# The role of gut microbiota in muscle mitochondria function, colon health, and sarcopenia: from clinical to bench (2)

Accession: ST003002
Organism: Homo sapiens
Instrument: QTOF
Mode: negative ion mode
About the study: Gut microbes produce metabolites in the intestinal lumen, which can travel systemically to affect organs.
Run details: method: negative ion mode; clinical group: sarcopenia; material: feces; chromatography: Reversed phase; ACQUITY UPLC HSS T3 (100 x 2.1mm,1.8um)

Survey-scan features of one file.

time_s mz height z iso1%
50 187.108 9.0e2 - -
50 256.059 9.0e2 - -
50 163.061 8.7e2 - -
50 245.114 7.5e2 - -
50 175.061 7.4e2 - -
50 221.067 7.2e2 - -
50 176.055 7.0e2 - -
50 377.086 6.6e2 - -
50 190.072 5.9e2 - -
50 215.033 5.5e2 - -
50 115.041 5.3e2 - -
50 288.119 5.2e2 - -
50 217.081 4.0e2 - -
50 251.077 3.2e2 - -
51 216.088 9.4e2 - -
51 161.045 9.1e2 - -
51 129.020 8.4e2 - -
51 105.019 7.6e2 - -
51 237.061 6.8e2 - -
51 351.056 6.6e2 - -
51 131.035 6.6e2 - -
51 246.108 6.4e2 - -
51 359.074 5.9e2 - -
51 218.066 5.8e2 - -
51 207.051 5.6e2 - -
51 228.098 5.3e2 - -
51 157.014 4.2e2 - -
51 99.009 4.0e2 - -
51 319.114 4.0e2 - -
51 158.082 3.7e2 - -
51 166.018 7.9e2 - -
51 292.103 7.3e2 - -
51 80.965 6.6e2 - -
51 243.062 6.1e2 - -
51 94.981 6.0e2 - -
51 117.020 5.6e2 - -
51 133.051 5.6e2 - -
51 160.062 5.4e2 - -
51 330.079 5.3e2 - -
51 955.969 4.7e2 - -
